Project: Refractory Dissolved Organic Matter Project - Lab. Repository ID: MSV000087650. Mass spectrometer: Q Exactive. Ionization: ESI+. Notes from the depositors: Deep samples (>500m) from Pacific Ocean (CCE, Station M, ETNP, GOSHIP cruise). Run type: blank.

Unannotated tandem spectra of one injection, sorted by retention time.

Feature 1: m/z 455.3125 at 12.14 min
455.3172:100 315.1558:17 329.1725:8 141.1269:3 329.1354:2 171.0043:2 189.0148:2 371.1833:1 369.1238:1 163.0628:1 325.9130:1 117.9524:1 114.0380:1 213.0100:1 91.9326:1

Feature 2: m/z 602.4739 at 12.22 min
602.4727:100 348.2502:36 66.9409:5 255.0472:2 178.0427:2 170.9649:1 213.1732:1 500.3224:1 85.9739:1 293.0448:1 479.0799:1 69.0108:1 154.0965:1 87.0369:1 96.8974:1

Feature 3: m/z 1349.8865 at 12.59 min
686.4361:100 685.4333:55 687.4406:50 727.4680:4 551.3163:4 125.8780:3 127.1215:3 117.9084:3 767.6650:2 585.7665:2 1240.5602:2 607.3223:2 468.8543:2 655.5413:2 256.7995:2 118.9314:2 149.8246:2 177.1607:2

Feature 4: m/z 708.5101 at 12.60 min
495.2639:100 551.3260:76 607.3884:20 439.2018:11 55.0294:5 496.2671:2 663.4512:2

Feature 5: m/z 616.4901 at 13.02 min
616.4890:100 362.2655:33

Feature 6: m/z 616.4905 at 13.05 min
616.4892:100 362.2656:35 207.0199:1

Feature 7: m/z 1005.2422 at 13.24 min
1005.2385:100 225.8146:3 77.9741:3 407.7996:3 325.2317:3 477.8014:3 539.8765:2 913.9415:2 856.0800:2 311.6996:2 668.2844:2 791.1860:2 158.8322:2 190.1657:2 854.4902:2 97.9622:2

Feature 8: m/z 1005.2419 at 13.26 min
1005.2407:100 1003.2459:6 288.1030:1 592.1578:1 518.0718:1 197.8466:1 254.0300:1 728.9442:1 75.0054:1 648.6345:1 76.9634:1 186.1722:1 51.9881:1 52.0265:1 80.0131:1

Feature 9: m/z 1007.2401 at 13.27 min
1007.2400:100 419.9566:4 111.9139:3 303.9247:3 116.9554:3 778.8647:3 222.0010:3 674.4601:3 761.2697:3 595.9216:3 953.0609:3 246.1875:3 169.1970:3 562.7166:3 497.1207:3 544.9095:2 631.2738:2 59.9763:2 99.0047:2 59.0456:2 61.9373:2

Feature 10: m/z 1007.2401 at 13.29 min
1007.2385:100 111.9138:5 335.6660:3 858.2836:3 570.0077:3 906.6338:3 153.8468:3 543.3463:3 235.8732:3 882.5022:3 328.2152:3 69.0107:3 116.1339:3 129.1677:3 670.5629:3 111.1504:3 103.9336:2 66.0230:2

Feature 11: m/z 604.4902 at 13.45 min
604.4902:100 362.2660:18 558.5018:18 348.2503:13 177.1263:6 263.1642:3 207.1010:3 519.2589:1 518.9926:1 115.0007:1 594.9894:1 463.9703:1 235.0291:1 456.3177:1 333.1298:1 282.8194:1 81.9844:1 73.9643:1 430.4491:1 95.9429:1 146.0970:1 117.1511:1 531.0189:1 80.0487:1 86.9604:1

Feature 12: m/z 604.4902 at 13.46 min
604.4899:100 362.2648:12 558.5044:11 348.2503:11 177.1273:3 263.1642:3 207.1025:2 175.0974:1 217.8378:1 129.0287:1 85.0057:1 146.0506:1 343.8383:1 453.8469:1 108.8873:1 585.6813:1 454.1024:1 73.1055:1 76.9240:1 55.9558:1

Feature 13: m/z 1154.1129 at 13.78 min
588.5493:100 589.5511:42 587.5434:36 307.8720:10 574.4039:7 688.7778:7 247.8055:6 471.9060:6 150.9396:6 118.9501:6 88.8958:6 132.0354:6 619.9662:6 485.8760:6 139.1474:6 51.9730:5

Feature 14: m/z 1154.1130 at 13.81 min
588.5496:100 587.5468:59 589.5533:51 471.7507:6 495.0487:6 281.2006:6 1067.9235:6 1075.3619:5 58.9148:5 245.7498:5 62.9782:5 201.2315:5 90.9990:5

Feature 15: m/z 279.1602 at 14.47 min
149.0228:100 255.8797:52 204.0424:51 244.7444:22 200.1526:18 194.8538:17 234.1356:16 72.0010:16 151.8666:15 129.8766:14 81.0301:14 81.1024:14 60.9772:14

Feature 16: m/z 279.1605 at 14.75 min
149.0233:100 279.1593:53 204.0430:25 156.0112:19 255.8794:17 261.2226:17 219.0592:17 63.0774:16 79.9934:16 272.3089:16 261.1474:15 172.9563:15 247.0960:15 72.0618:15 160.0673:14 80.9105:14 56.9604:14 80.9597:14

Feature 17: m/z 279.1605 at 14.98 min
149.0229:100 204.0435:33 255.8783:20 197.8351:17 69.9105:12 156.1243:12 185.0260:11 261.1122:11

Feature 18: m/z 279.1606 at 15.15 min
149.0229:100 279.1611:73 219.1040:30 233.2779:21 264.0866:21 161.9633:20 196.0112:20 69.0284:19 124.0867:19 194.1581:19 84.9535:18 69.9418:18 57.9427:17 121.1411:16

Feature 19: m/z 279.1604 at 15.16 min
149.0234:100 279.1610:37 204.0438:26 268.8490:18 152.8500:18 156.0117:18 275.2548:18 233.1160:17 217.2627:17 125.8791:16 125.0150:16 136.1611:16 220.9912:15
